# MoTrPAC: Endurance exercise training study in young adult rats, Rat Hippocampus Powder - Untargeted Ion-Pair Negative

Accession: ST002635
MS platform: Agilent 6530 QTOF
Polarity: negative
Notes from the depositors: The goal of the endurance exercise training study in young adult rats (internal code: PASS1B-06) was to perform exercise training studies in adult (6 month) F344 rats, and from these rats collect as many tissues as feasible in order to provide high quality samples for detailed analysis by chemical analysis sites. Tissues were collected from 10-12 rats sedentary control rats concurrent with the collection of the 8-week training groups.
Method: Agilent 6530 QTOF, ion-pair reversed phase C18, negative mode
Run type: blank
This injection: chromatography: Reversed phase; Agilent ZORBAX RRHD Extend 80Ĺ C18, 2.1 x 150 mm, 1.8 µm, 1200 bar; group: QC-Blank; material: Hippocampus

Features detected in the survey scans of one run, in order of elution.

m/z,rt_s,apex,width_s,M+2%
659.343,890,1.0e3,9,-
636.011,890,9.9e2,19,-
1134.013,890,9.4e2,9,-
760.338,890,8.9e2,8,-
1128.341,890,8.9e2,11,-
1046.280,890,8.7e2,13,-
695.312,890,8.4e2,7,-
1016.006,890,7.4e2,11,-
1100.011,890,7.3e2,5,-
1084.229,890,7.3e2,18,-
1161.015,890,7.0e2,8,-
571.193,891,1.7e3,10,-
1183.222,891,1.6e3,10,-
491.322,891,1.5e3,29,-
468.284,891,1.5e3,27,-
100.934,891,1.2e3,26,-
1118.018,891,1.0e3,6,-
388.178,891,8.1e2,10,-
722.039,891,7.5e2,48,-
838.578,891,6.8e2,9,-
495.335,892,1.5e3,29,-
1091.007,892,1.4e3,16,-
744.320,892,1.2e3,18,-
660.345,892,1.1e3,26,-
1021.527,892,7.9e2,5,-
1132.014,892,7.2e2,12,-
475.331,893,1.4e3,12,-
621.393,893,1.3e3,14,-
1007.006,893,1.1e3,12,-
806.627,893,9.9e2,7,-
562.932,893,8.0e2,18,-
720.991,893,7.4e2,13,-
131.944,893,6.6e2,26,-
1090.989,894,1.9e3,11,-
415.353,894,1.8e3,9,-
921.028,894,1.6e3,16,34
587.372,894,9.7e2,18,-
1094.029,894,9.0e2,16,-
1182.015,894,9.0e2,15,-
604.919,894,8.7e2,11,-
367.217,894,8.7e2,6,-
618.301,894,8.4e2,38,-
999.251,894,8.1e2,17,-
1144.016,894,7.6e2,14,-
467.308,895,1.9e3,7,-
844.316,895,1.7e3,9,-
944.946,895,9.3e2,7,-
790.587,895,8.9e2,20,-
1184.226,895,8.3e2,9,-
930.292,895,7.8e2,9,-
1155.015,895,7.5e2,14,-
568.876,895,6.9e2,13,-
632.281,896,1.5e3,14,-
1131.259,896,8.7e2,15,-
1174.000,896,7.3e2,5,-
1050.011,896,6.8e2,7,-
353.214,897,1.1e3,8,-
411.244,897,9.3e2,7,-
919.259,897,7.1e2,9,-
1062.005,897,7.0e2,19,-
629.320,897,6.9e2,4,-
1098.006,897,6.8e2,9,-
280.159,898,1.4e3,17,-
602.353,898,1.1e3,11,-
328.193,898,8.3e2,7,-
969.719,898,8.0e2,12,-
584.345,898,7.9e2,16,-
223.019,898,7.7e2,9,-
554.301,899,2.0e3,27,-
377.191,899,1.6e3,18,-
630.516,899,1.1e3,23,-
637.061,899,1.1e3,14,-
498.311,899,9.4e2,32,-
178.978,899,7.8e2,10,-
1173.966,899,7.4e2,29,-
1106.006,899,6.9e2,15,-
305.023,900,1.6e3,9,-
605.322,900,1.4e3,5,-
677.404,900,1.2e3,5,-
568.313,900,1.0e3,27,-
556.312,900,9.5e2,9,-
644.348,900,7.8e2,12,-
346.296,900,7.1e2,9,-
804.638,900,6.7e2,17,-
826.016,901,7.3e2,53,-
1021.012,901,7.2e2,11,-
882.615,902,1.0e3,28,-
565.903,902,9.5e2,53,-
495.301,903,1.7e3,34,-
475.327,903,1.6e3,30,-
568.354,903,1.2e3,18,-
581.323,903,1.0e3,5,-
395.949,903,8.7e2,19,-
503.206,903,8.6e2,14,-
506.181,903,8.5e2,5,-
828.791,903,7.4e2,15,-
526.459,904,1.5e3,6,-
115.921,904,8.6e2,39,-
338.209,904,8.6e2,5,-
1188.979,905,1.8e3,12,-
680.113,906,1.3e3,12,-
307.194,906,1.3e3,5,-
508.224,907,1.7e3,8,-
1160.945,907,1.0e3,84,-
585.459,907,9.7e2,10,-
698.287,907,9.3e2,7,-
743.812,907,7.0e2,28,-
995.974,908,1.0e3,18,-
641.956,908,9.9e2,7,-
557.321,909,1.5e3,6,-
570.524,909,7.4e2,8,-
912.760,909,6.9e2,10,-
100.935,909,6.6e2,9,-
457.402,910,1.7e3,5,-
954.255,910,1.1e3,25,-
586.333,910,6.9e2,11,-
367.231,911,9.4e2,23,-
572.321,912,1.1e3,19,-
352.245,912,1.0e3,14,-
790.587,912,8.4e2,6,-
1061.956,912,6.9e2,13,-
768.923,912,6.8e2,14,-
425.258,913,1.9e3,4,-
328.199,913,9.5e2,16,-
761.431,913,9.0e2,4,-
413.327,913,8.9e2,9,-
714.788,913,8.4e2,25,-
562.931,913,8.1e2,11,-
519.942,913,7.8e2,30,-
298.156,914,1.1e3,15,-
760.427,914,1.0e3,6,-
697.431,914,1.0e3,4,-
599.476,914,9.0e2,16,-
563.335,914,8.4e2,4,-
357.311,914,7.9e2,10,-
469.286,915,2.0e3,6,-
526.458,915,1.5e3,7,-
1075.967,915,1.1e3,35,-
568.316,915,1.0e3,21,-
508.311,915,8.9e2,18,-
566.501,916,1.3e3,7,-
1083.720,916,1.0e3,14,-
568.880,916,8.6e2,12,-
531.413,916,7.4e2,33,-
255.233,916,7.3e2,30,-
552.322,916,6.7e2,16,-
580.361,917,1.0e3,4,-
391.208,918,9.9e2,6,-
1088.973,918,9.8e2,11,-
394.183,919,1.0e3,9,-
476.184,919,8.7e2,6,-
1152.161,920,1.7e3,6,-
639.321,920,1.3e3,5,-
636.350,920,1.1e3,8,-
351.220,920,9.6e2,6,-
405.222,921,1.5e3,5,-
321.210,922,1.4e3,5,-
601.453,922,1.1e3,5,-
381.246,922,9.6e2,15,-
1123.998,922,9.2e2,31,-
467.285,922,7.5e2,10,-
790.588,925,9.8e2,11,-
753.291,925,9.6e2,9,-
1008.224,925,8.1e2,6,-
637.061,925,6.8e2,12,-
838.267,926,1.1e3,6,-
519.938,926,7.7e2,5,-
552.085,926,7.5e2,58,-
719.989,926,7.4e2,15,-
668.312,927,1.1e3,8,-
457.401,928,1.2e3,8,-
346.295,928,9.4e2,20,-
869.274,928,7.2e2,20,-
429.013,928,6.8e2,7,-
420.197,930,1.6e3,5,-
444.307,930,1.3e3,5,-
483.299,930,1.2e3,5,-
502.202,930,9.1e2,3,-
783.085,930,8.7e2,80,-
439.275,930,8.1e2,4,-
335.220,931,1.9e3,8,-
338.194,931,1.7e3,9,-
417.223,931,1.0e3,9,-
891.997,931,8.2e2,21,-
827.788,931,8.2e2,9,-
599.319,931,7.6e2,5,-
656.061,931,7.0e2,7,-
526.460,932,1.9e3,10,-
505.174,932,6.9e2,9,-
241.218,933,2.0e3,5,-
555.287,933,1.5e3,5,-
813.194,933,1.5e3,6,-
898.172,933,1.4e3,6,-
529.433,933,1.2e3,15,-
401.338,933,1.1e3,5,-
424.393,933,1.1e3,7,-
806.619,933,8.7e2,39,-
399.324,934,1.5e3,11,-
983.143,934,1.1e3,6,-
1068.126,934,9.2e2,5,-
